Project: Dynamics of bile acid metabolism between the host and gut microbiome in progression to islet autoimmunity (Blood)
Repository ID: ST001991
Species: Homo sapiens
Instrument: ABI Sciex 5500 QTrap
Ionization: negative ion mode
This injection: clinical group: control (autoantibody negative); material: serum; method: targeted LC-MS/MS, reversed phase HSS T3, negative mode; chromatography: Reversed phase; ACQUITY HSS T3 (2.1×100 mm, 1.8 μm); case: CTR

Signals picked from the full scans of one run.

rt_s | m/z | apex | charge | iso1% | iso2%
331 | 106.907 | 5.8e3 | - | - | -
334 | 74.009 | 2.0e3 | - | - | -
335 | 74.007 | 2.2e3 | - | - | -
335 | 74.005 | 2.1e3 | - | - | -
335 | 74.006 | 2.0e3 | - | - | -
335 | 74.008 | 1.9e3 | - | - | -
336 | 74.004 | 2.0e3 | - | - | -
340 | 80.003 | 2.5e2 | - | - | -
345 | 74.009 | 2.7e3 | - | - | -
345 | 74.008 | 2.6e3 | - | - | -
345 | 106.907 | 8.5e1 | - | - | -
346 | 74.005 | 2.7e3 | - | - | -
346 | 74.007 | 2.4e3 | - | - | -
346 | 74.006 | 1.9e3 | - | - | -
354 | 74.009 | 7.1e3 | - | - | -
354 | 74.006 | 6.9e3 | - | - | -
354 | 74.008 | 6.5e3 | - | - | -
354 | 74.007 | 6.0e3 | - | - | -
354 | 74.005 | 6.5e3 | - | - | -
365 | 80.004 | 3.0e4 | - | - | -
365 | 106.900 | 2.0e4 | - | - | -
370 | 74.010 | 1.9e4 | - | - | -
371 | 74.007 | 2.1e4 | - | - | -
371 | 74.008 | 2.0e4 | - | - | -
371 | 74.009 | 1.7e4 | - | - | -
395 | 80.004 | 2.1e2 | - | - | -
403 | 331.200 | 5.9e1 | - | - | -
405 | 74.011 | 3.0e3 | - | - | -
405 | 74.010 | 2.7e3 | - | - | -
428 | 74.012 | 1.3e3 | - | - | -
428 | 74.011 | 1.0e3 | - | - | -
442 | 80.005 | 2.0e2 | - | - | -
447 | 74.012 | 4.2e4 | - | - | -
453 | 80.005 | 7.7e1 | - | - | -
467 | 74.003 | 2.8e2 | - | - | -
472 | 80.005 | 1.4e2 | - | - | -
477 | 74.003 | 2.4e3 | - | - | -
480 | 80.005 | 1.1e2 | - | - | -
484 | 74.003 | 8.9e5 | - | - | -
496 | 387.200 | 1.3e2 | - | - | -
498 | 387.201 | 6.2e2 | - | - | -
499 | 123.100 | 1.8e2 | - | - | -
509 | 371.200 | 1.9e2 | - | - | -
521 | 74.004 | 3.6e2 | - | - | -
531 | 123.100 | 3.7e2 | - | - | -
536 | 74.004 | 4.4e2 | - | - | -
540 | 371.200 | 7.0e1 | - | - | -
552 | 74.004 | 3.8e3 | - | - | -
552 | 74.005 | 3.6e3 | - | - | -
562 | 375.301 | 4.1e1 | - | - | -
574 | 391.304 | 3.1e3 | - | - | -
578 | 74.005 | 1.6e3 | - | - | -
582 | 124.002 | 2.8e4 | - | - | -
592 | 389.200 | 6.0e1 | - | - | -
608 | 391.300 | 1.2e5 | - | - | -
608 | 389.200 | 1.0e3 | - | - | -
609 | 391.304 | 1.2e5 | - | - | -
609 | 391.305 | 1.1e5 | - | - | -
627 | 347.100 | 5.8e1 | - | - | -
633 | 343.200 | 5.8e1 | - | - | -
644 | 74.002 | 2.7e2 | - | - | -
647 | 395.300 | 1.4e5 | - | - | -
648 | 391.305 | 1.4e5 | - | - | -
648 | 391.300 | 1.3e5 | - | - | -
648 | 391.303 | 1.3e5 | - | - | -
657 | 347.100 | 5.8e1 | - | - | -
666 | 74.002 | 3.2e2 | - | - | -
677 | 347.100 | 9.6e3 | - | - | -
678 | 343.200 | 4.9e4 | - | - | -
688 | 74.002 | 3.2e6 | - | - | -
710 | 391.308 | 1.1e4 | - | - | -
710 | 391.307 | 1.1e4 | - | - | -
710 | 391.306 | 1.1e4 | - | - | -
726 | 391.306 | 9.4e4 | - | - | -
726 | 391.307 | 8.9e4 | - | - | -
726 | 391.308 | 8.6e4 | - | - | -
727 | 389.300 | 6.1e3 | - | - | -
834 | 395.302 | 3.4e2 | - | - | -
867 | 395.302 | 4.4e4 | - | - | -
868 | 391.302 | 4.7e5 | - | - | -
868 | 391.301 | 1.2e5 | - | - | -
1030 | 375.300 | 1.1e4 | - | - | -
1050 | 379.300 | 3.0e3 | - | - | -
1058 | 375.300 | 1.1e4 | - | - | -
1069 | 379.300 | 1.7e5 | - | - | -
